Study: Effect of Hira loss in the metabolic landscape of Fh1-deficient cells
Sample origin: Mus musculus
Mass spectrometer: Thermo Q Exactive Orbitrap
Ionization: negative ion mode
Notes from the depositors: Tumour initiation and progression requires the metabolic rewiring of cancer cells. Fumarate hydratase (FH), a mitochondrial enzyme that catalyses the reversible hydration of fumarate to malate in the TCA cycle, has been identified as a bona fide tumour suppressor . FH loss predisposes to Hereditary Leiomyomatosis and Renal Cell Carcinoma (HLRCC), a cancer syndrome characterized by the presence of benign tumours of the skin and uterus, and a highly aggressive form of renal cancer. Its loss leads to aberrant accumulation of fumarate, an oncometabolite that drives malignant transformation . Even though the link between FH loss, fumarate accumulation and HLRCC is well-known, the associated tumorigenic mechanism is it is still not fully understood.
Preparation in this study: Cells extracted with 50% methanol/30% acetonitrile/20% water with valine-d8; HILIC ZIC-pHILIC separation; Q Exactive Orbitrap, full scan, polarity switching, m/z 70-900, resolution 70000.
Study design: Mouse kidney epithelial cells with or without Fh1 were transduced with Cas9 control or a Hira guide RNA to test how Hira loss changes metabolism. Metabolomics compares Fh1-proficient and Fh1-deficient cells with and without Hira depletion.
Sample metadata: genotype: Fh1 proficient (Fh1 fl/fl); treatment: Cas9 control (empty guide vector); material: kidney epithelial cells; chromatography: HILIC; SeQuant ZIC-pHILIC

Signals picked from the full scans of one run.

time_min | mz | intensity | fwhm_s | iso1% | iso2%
0.37 | 101.061 | 2.0e6 | 6 | - | -
0.51 | 170.997 | 1.2e6 | 26 | - | -
0.70 | 101.061 | 2.0e6 | 18 | - | -
1.02 | 101.061 | 1.9e6 | 5 | - | -
1.12 | 172.958 | 1.7e6 | 60 | - | -
1.14 | 101.061 | 2.0e6 | 7 | - | -
1.17 | 170.997 | 1.7e6 | 41 | - | -
1.25 | 885.552 | 2.8e6 | 8 | 50 | -
1.25 | 773.536 | 2.6e6 | 9 | 55 | 20
1.25 | 747.520 | 2.5e6 | 10 | 74 | 29
1.25 | 101.061 | 2.0e6 | 27 | - | -
1.25 | 819.520 | 1.7e6 | 7 | 43 | -
1.25 | 745.505 | 1.6e6 | 8 | - | -
1.25 | 771.520 | 1.4e6 | 8 | 72 | -
1.25 | 465.306 | 1.4e6 | 8 | 29 | -
1.27 | 473.284 | 5.2e6 | 7 | 31 | 6
1.27 | 746.514 | 1.5e6 | 13 | - | -
1.27 | 273.128 | 1.3e6 | 8 | 28 | -
1.29 | 339.201 | 1.5e6 | 9 | 18 | -
1.31 | 311.169 | 3.3e6 | 8 | 18 | 4
1.31 | 325.185 | 2.9e6 | 8 | 17 | 4
1.31 | 722.515 | 1.2e6 | 16 | 44 | -
1.33 | 298.944 | 8.9e6 | 7 | 4 | 4
1.33 | 265.149 | 8.1e6 | 7 | 13 | 4
1.33 | 283.265 | 4.6e6 | 10 | 19 | -
1.33 | 281.249 | 3.2e6 | 10 | 21 | 4
1.35 | 255.234 | 5.6e6 | 10 | 17 | -
1.35 | 818.557 | 4.5e6 | 17 | 44 | -
1.35 | 792.542 | 4.2e6 | 17 | 46 | 14
1.35 | 820.572 | 3.7e6 | 21 | 48 | 15
1.35 | 846.588 | 3.4e6 | 19 | 47 | -
1.35 | 790.525 | 1.6e6 | 15 | 43 | -
1.35 | 253.218 | 1.2e6 | 10 | 17 | -
1.39 | 388.156 | 8.0e6 | 13 | 25 | 3
1.39 | 293.177 | 4.0e6 | 8 | 18 | -
1.39 | 277.181 | 1.4e6 | 7 | 18 | -
1.41 | 395.245 | 1.1e7 | 10 | 23 | 3
1.45 | 353.050 | 1.9e6 | 9 | 20 | -
1.54 | 238.109 | 2.6e6 | 9 | 12 | -
1.56 | 237.125 | 5.7e6 | 7 | 13 | -
1.58 | 129.056 | 1.5e7 | 5 | 6 | -
1.58 | 202.109 | 9.2e6 | 7 | - | -
1.58 | 190.055 | 6.7e6 | 3 | 7 | -
1.58 | 220.065 | 3.9e6 | 3 | - | -
1.58 | 188.093 | 2.5e6 | 5 | 7 | -
1.58 | 199.061 | 1.5e6 | 6 | - | -
1.60 | 183.083 | 3.5e8 | 8 | 10 | 1
1.60 | 182.076 | 1.4e7 | 8 | - | -
1.60 | 178.051 | 3.5e6 | 7 | 10 | -
1.60 | 173.046 | 1.6e6 | 20 | - | -
1.60 | 84.009 | 1.2e6 | 29 | - | -
1.62 | 139.093 | 8.6e6 | 8 | 8 | -
1.62 | 140.072 | 4.7e6 | 9 | 8 | -
1.62 | 367.173 | 3.3e6 | 6 | 20 | -
1.62 | 184.062 | 2.0e6 | 21 | - | -
1.62 | 310.130 | 1.5e6 | 8 | 20 | -
1.62 | 215.057 | 1.3e6 | 21 | - | -
1.62 | 147.030 | 1.2e6 | 20 | - | -
1.64 | 176.039 | 1.3e6 | 8 | - | -
1.66 | 402.194 | 2.1e6 | 7 | 17 | -
1.68 | 218.104 | 3.0e7 | 9 | 9 | 1
1.68 | 437.215 | 1.5e6 | 6 | 20 | -
1.71 | 166.055 | 1.4e7 | 24 | - | -
1.75 | 140.072 | 3.9e6 | 12 | - | -
1.75 | 353.050 | 1.7e6 | 31 | 20 | 5
1.77 | 169.099 | 3.1e6 | 14 | 8 | -
1.77 | 139.007 | 1.7e6 | 28 | - | -
1.81 | 101.061 | 1.9e6 | 12 | - | -
1.85 | 94.981 | 2.9e6 | 30 | - | -
1.85 | 190.072 | 2.7e6 | 9 | 8 | -
1.85 | 75.008 | 2.0e6 | 5 | - | -
1.85 | 170.997 | 1.7e6 | 34 | 4 | -
1.89 | 157.124 | 1.7e6 | 8 | - | -
1.95 | 166.055 | 1.0e7 | 9 | - | -
1.97 | 75.009 | 4.0e7 | 7 | - | -
1.97 | 101.061 | 1.9e6 | 8 | - | -
2.06 | 75.009 | 6.5e7 | 7 | 2 | 1
2.06 | 101.061 | 2.0e6 | 5 | - | -
2.06 | 93.035 | 1.3e6 | 15 | - | -
2.10 | 75.009 | 7.1e7 | 5 | 2 | 1
2.14 | 75.009 | 7.0e7 | 5 | - | -
2.20 | 75.009 | 6.4e7 | 5 | - | -
2.22 | 101.061 | 1.9e6 | 6 | - | -
2.24 | 75.009 | 6.0e7 | 5 | - | -
2.35 | 188.987 | 1.3e6 | 6 | 7 | -
2.37 | 101.061 | 2.3e6 | 5 | - | -
2.39 | 75.009 | 4.2e7 | 8 | - | -
2.45 | 75.009 | 2.1e7 | 6 | - | -
2.45 | 157.124 | 2.1e6 | 30 | - | -
2.45 | 255.234 | 1.4e6 | 24 | 19 | -
2.47 | 129.056 | 4.6e6 | 7 | 6 | -
2.47 | 143.108 | 2.1e6 | 295 | - | -
2.47 | 171.139 | 1.7e6 | 292 | - | -
2.47 | 93.035 | 1.3e6 | 29 | - | -
2.49 | 239.141 | 1.5e6 | 42 | - | -
2.51 | 213.056 | 2.7e6 | 8 | 15 | -
2.53 | 238.109 | 2.6e6 | 29 | 15 | -
2.55 | 763.563 | 1.3e6 | 9 | 46 | 13
2.55 | 154.088 | 1.2e6 | 7 | - | -
2.57 | 237.125 | 9.5e6 | 6 | 11 | 1
2.57 | 333.078 | 2.1e6 | 3 | - | -
2.57 | 241.072 | 2.1e6 | 6 | 10 | -
2.57 | 556.327 | 1.3e6 | 5 | - | -
2.59 | 183.083 | 7.6e8 | 3 | 10 | -
2.59 | 353.050 | 7.6e7 | 3 | 19 | -
2.59 | 182.076 | 2.9e7 | 3 | - | -
2.59 | 139.093 | 1.8e7 | 3 | - | -
2.59 | 371.060 | 7.8e6 | 3 | - | -
2.59 | 178.051 | 6.5e6 | 3 | 10 | -
2.59 | 115.077 | 3.3e6 | 83 | 8 | -
2.59 | 101.061 | 3.0e6 | 13 | - | -
2.59 | 157.051 | 3.0e6 | 5 | - | -
2.59 | 199.061 | 2.9e6 | 5 | 6 | -
2.59 | 171.067 | 2.6e6 | 5 | - | -
2.59 | 121.041 | 2.2e6 | 3 | - | -
2.59 | 87.009 | 2.1e6 | 12 | - | -
2.59 | 155.035 | 1.8e6 | 3 | - | -
2.59 | 87.045 | 1.7e6 | 101 | - | -
2.59 | 134.047 | 1.7e6 | 3 | - | -
2.59 | 213.077 | 1.5e6 | 5 | - | -
2.59 | 597.306 | 1.5e6 | 5 | - | -
2.59 | 162.903 | 1.2e6 | 5 | - | -
2.61 | 143.035 | 2.6e6 | 5 | - | -
2.63 | 106.041 | 2.0e6 | 3 | - | -
2.63 | 248.974 | 1.5e6 | 81 | - | -
2.66 | 168.067 | 9.9e6 | 6 | 8 | -
2.66 | 345.127 | 1.6e6 | 5 | - | -
2.86 | 87.009 | 1.2e7 | 8 | 3 | 1
2.86 | 101.061 | 2.0e6 | 12 | - | -
2.88 | 281.100 | 2.3e6 | 10 | 9 | -
2.90 | 218.104 | 2.6e7 | 9 | 10 | 1
2.90 | 89.024 | 6.1e6 | 8 | - | -
2.90 | 437.215 | 2.3e6 | 7 | 20 | 4
2.90 | 347.147 | 1.3e6 | 10 | 14 | -
2.94 | 166.055 | 1.2e7 | 81 | - | -
2.94 | 101.061 | 2.1e6 | 5 | - | -
2.97 | 130.051 | 1.3e6 | 9 | 5 | -
2.99 | 94.981 | 2.5e6 | 71 | - | -
3.01 | 89.024 | 1.1e7 | 7 | - | -
3.09 | 190.072 | 4.4e6 | 9 | 7 | 1
3.09 | 101.061 | 2.1e6 | 9 | - | -
3.09 | 93.035 | 1.2e6 | 6 | - | -
3.13 | 166.018 | 6.4e6 | 9 | 5 | 4
3.25 | 89.025 | 3.8e7 | 6 | - | -
3.27 | 160.062 | 1.6e6 | 12 | 8 | -
3.27 | 112.052 | 1.3e6 | 9 | - | -
3.27 | 82.954 | 1.2e6 | 6 | - | -
3.28 | 181.051 | 2.6e6 | 9 | 9 | -
3.32 | 89.024 | 8.5e7 | 6 | 0 | -
3.32 | 101.061 | 2.0e6 | 12 | - | -
3.36 | 146.046 | 1.7e6 | 17 | 5 | -
3.40 | 89.024 | 1.2e8 | 8 | 3 | 1
3.40 | 187.042 | 4.8e7 | 9 | 6 | 1
3.40 | 186.046 | 1.2e7 | 9 | 7 | 24
3.40 | 302.001 | 2.8e6 | 48 | - | -
3.44 | 94.981 | 2.4e6 | 9 | - | -
3.44 | 157.124 | 2.0e6 | 41 | - | -
3.44 | 288.987 | 1.5e6 | 9 | - | -
3.44 | 270.976 | 1.4e6 | 10 | - | -
3.46 | 338.038 | 2.4e6 | 9 | 12 | 6
3.48 | 164.072 | 7.8e7 | 9 | 10 | -
3.48 | 89.025 | 7.8e7 | 5 | - | -
3.48 | 170.997 | 3.1e6 | 46 | - | -
3.48 | 139.007 | 2.8e6 | 21 | 4 | 7
3.48 | 147.045 | 1.7e6 | 9 | 11 | -
3.48 | 217.083 | 1.6e6 | 10 | 11 | -
3.48 | 140.072 | 1.5e6 | 68 | 9 | -
3.50 | 166.055 | 1.1e7 | 7 | - | -
3.59 | 146.046 | 3.6e6 | 20 | 6 | -
3.59 | 101.061 | 2.0e6 | 20 | - | -
3.59 | 157.124 | 2.0e6 | 10 | - | -
3.65 | 94.981 | 3.3e6 | 8 | - | -
3.71 | 94.981 | 3.4e6 | 12 | - | -
3.81 | 131.091 | 1.4e6 | 8 | - | -
3.83 | 146.966 | 1.7e6 | 10 | - | -
3.98 | 130.087 | 8.6e7 | 13 | 7 | -
3.98 | 115.077 | 2.5e6 | 235 | - | -
3.98 | 111.020 | 1.4e6 | 5 | - | -
3.98 | 93.035 | 1.3e6 | 24 | 10 | -
4.00 | 128.036 | 3.0e8 | 14 | 6 | 1
4.00 | 217.083 | 5.6e6 | 15 | 9 | -
4.02 | 257.079 | 5.0e6 | 10 | 11 | 4
4.02 | 176.057 | 1.6e6 | 15 | 4 | -
4.04 | 302.001 | 3.4e6 | 20 | - | -
4.04 | 128.030 | 2.0e6 | 9 | - | -
4.04 | 339.124 | 1.9e6 | 17 | - | -
4.04 | 279.060 | 1.2e6 | 16 | - | -
4.06 | 111.020 | 3.0e6 | 6 | 6 | -
4.07 | 155.010 | 4.3e6 | 13 | - | -
4.07 | 128.031 | 1.7e6 | 10 | - | -
4.17 | 101.061 | 2.0e6 | 9 | - | -
4.21 | 93.035 | 1.2e6 | 13 | - | -
4.27 | 115.004 | 1.3e6 | 7 | - | -
4.33 | 131.091 | 4.8e6 | 8 | 3 | -
4.33 | 237.125 | 2.2e6 | 39 | 15 | -
4.33 | 101.061 | 2.0e6 | 5 | - | -
4.33 | 157.124 | 1.8e6 | 39 | - | -
4.33 | 187.073 | 1.6e6 | 16 | 8 | -
4.33 | 116.035 | 1.6e6 | 9 | 3 | -
4.34 | 146.046 | 3.3e7 | 20 | 6 | 1
